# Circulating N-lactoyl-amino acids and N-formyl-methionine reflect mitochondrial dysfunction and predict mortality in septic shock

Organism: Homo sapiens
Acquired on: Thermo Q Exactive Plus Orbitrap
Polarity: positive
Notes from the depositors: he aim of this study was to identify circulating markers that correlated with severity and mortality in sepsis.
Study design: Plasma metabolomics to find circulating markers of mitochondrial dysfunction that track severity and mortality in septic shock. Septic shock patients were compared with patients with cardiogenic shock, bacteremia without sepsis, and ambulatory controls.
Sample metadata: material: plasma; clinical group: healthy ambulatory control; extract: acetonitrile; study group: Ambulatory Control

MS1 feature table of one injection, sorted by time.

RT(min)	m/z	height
1.88	115.050	8.9e4
1.88	384.311	6.6e4
1.88	224.128	6.2e4
1.88	152.071	5.2e4
1.88	213.098	4.8e4
1.88	157.050	4.2e4
1.90	218.092	8.2e5
1.90	173.071	2.8e5
1.90	145.076	1.8e5
1.90	540.365	1.1e5
1.90	349.139	9.9e4
1.90	585.261	9.1e4
1.90	182.081	8.8e4
1.90	452.277	8.4e4
1.90	155.107	7.1e4
1.90	592.469	6.7e4
1.90	208.133	6.4e4
1.90	75.100	6.1e4
1.90	127.087	5.3e4
1.90	380.361	4.9e4
1.90	804.552	4.7e4
1.92	200.997	2.0e5
1.92	582.246	1.8e5
1.92	141.066	1.1e5
1.92	294.155	5.8e4
1.92	313.154	5.7e4
1.92	196.097	5.3e4
1.92	271.079	5.3e4
1.92	466.292	4.4e4
1.92	188.176	4.0e4
1.94	175.087	7.6e5
1.94	190.090	1.3e5
1.94	178.090	1.0e5
1.94	157.975	9.5e4
1.94	289.249	6.8e4
1.94	135.080	6.1e4
1.94	170.071	5.5e4
1.94	199.144	4.8e4
1.94	303.218	4.8e4
1.94	155.070	4.7e4
1.94	187.126	4.6e4
1.94	217.107	3.9e4
1.96	118.086	9.5e5
1.96	562.328	1.7e5
1.96	158.060	1.0e5
1.96	590.322	8.2e4
1.96	191.081	7.7e4
1.96	149.071	5.3e4
1.96	284.179	5.3e4
1.96	129.139	4.7e4
1.96	157.134	4.4e4
1.98	74.096	9.6e5
1.98	239.149	5.8e5
1.98	195.123	4.5e5
1.98	256.175	2.6e5
1.98	725.557	9.2e4
1.98	502.328	7.7e4
1.98	116.107	7.0e4
1.98	227.175	6.2e4
1.98	89.060	5.4e4
1.98	464.313	5.0e4
1.98	848.768	4.7e4
1.98	82.053	4.6e4
2.00	142.086	4.8e5
2.00	327.201	3.6e5
2.00	566.322	2.2e5
2.00	161.019	7.5e4
2.00	147.055	7.0e4
2.00	582.296	6.8e4
2.00	372.259	6.3e4
2.00	298.097	5.4e4
2.00	561.316	4.8e4
2.00	437.236	4.4e4
2.02	300.202	1.1e6
2.02	118.086	1.0e6
2.02	199.001	4.9e5
2.02	283.175	4.6e5
2.02	223.084	8.3e4
2.02	409.183	8.2e4
2.02	199.181	7.8e4
2.02	328.232	5.7e4
2.02	522.223	5.1e4
2.02	72.044	4.2e4
2.02	197.001	4.1e4
2.04	126.091	1.1e6
2.04	244.191	4.0e5
2.04	125.107	3.9e5
2.04	151.096	2.0e5
2.04	352.165	1.9e5
2.04	371.227	1.7e5
2.04	414.336	1.1e5
2.04	337.142	1.0e5
2.04	165.066	8.2e4
2.04	358.284	7.2e4
2.04	349.183	7.1e4
2.04	365.157	6.5e4
2.04	206.067	6.2e4
2.04	603.396	4.9e4
2.04	143.081	4.5e4
2.04	478.196	4.2e4
2.06	207.110	3.5e5
2.06	86.096	2.6e5
2.06	230.186	2.0e5
2.06	258.218	5.2e4
2.06	296.135	4.9e4
2.06	186.136	4.1e4
2.08	243.182	6.3e5
2.08	564.359	2.1e5
2.08	904.590	1.9e5
2.08	143.118	1.9e5
2.08	173.128	1.9e5
2.08	780.455	1.4e5
2.08	522.388	1.2e5
2.08	212.118	1.1e5
2.08	574.317	9.4e4
2.08	168.123	8.1e4
2.08	79.021	7.5e4
2.08	453.210	7.4e4
2.08	202.144	7.3e4
2.08	98.060	6.7e4
2.08	367.267	5.6e4
2.08	416.286	4.8e4
2.08	87.055	4.8e4
2.08	381.354	4.1e4
2.10	186.126	1.0e5
2.10	199.108	8.8e4
2.10	608.385	8.3e4
2.10	411.330	7.4e4
2.10	302.244	6.5e4
2.10	393.209	6.4e4
2.10	598.316	5.7e4
2.10	245.194	5.6e4
2.10	519.944	5.2e4
2.10	344.270	5.1e4
2.10	490.354	4.8e4
2.10	185.118	4.8e4
2.12	628.537	4.2e4
2.14	114.091	4.9e5
2.14	100.076	3.9e5
2.14	226.180	2.8e5
2.14	333.144	9.0e4
2.14	565.363	7.6e4
2.14	71.072	6.6e4
2.14	126.066	6.5e4
2.14	507.364	5.6e4
2.14	603.535	4.5e4
2.14	71.073	4.4e4
2.14	878.698	4.3e4
2.14	95.085	4.2e4
2.14	213.160	4.0e4
2.16	125.000	3.5e5
2.16	75.055	2.7e5
2.16	410.326	2.5e5
2.16	86.096	2.5e5
2.16	256.300	1.9e5
2.16	153.056	8.8e4
2.16	781.458	5.9e4
2.16	226.107	5.8e4
2.16	153.130	5.0e4
2.16	202.071	4.8e4
2.16	511.393	4.6e4
2.18	359.221	3.1e5
2.18	88.076	2.9e5
2.18	481.348	2.9e5
2.18	153.058	2.5e5
2.18	86.060	2.2e5
2.18	479.333	9.5e4
2.18	85.028	9.4e4
2.18	552.403	8.8e4
2.18	522.314	8.6e4
2.18	220.060	8.6e4
2.18	194.104	7.2e4
2.18	528.298	6.6e4
2.18	279.159	5.9e4
2.18	135.047	4.9e4
2.18	122.096	4.8e4
2.18	354.264	4.7e4
2.18	124.897	4.4e4
2.20	330.264	4.1e5
2.20	550.387	3.0e5
2.20	251.128	1.9e5
2.20	153.002	7.9e4
2.20	572.369	7.8e4
2.20	123.047	6.6e4
2.20	880.589	6.4e4
2.20	110.060	5.3e4
2.20	159.113	4.8e4
2.22	104.071	9.7e5
2.22	340.248	5.0e5
2.22	154.063	3.9e5
2.22	509.379	2.0e5
2.22	658.286	1.4e5
2.22	167.074	9.3e4
2.22	128.071	9.3e4
2.22	200.128	8.1e4
2.22	462.201	7.4e4
2.22	228.232	6.4e4
2.22	93.021	5.7e4
2.22	75.100	5.2e4
2.22	109.052	4.8e4
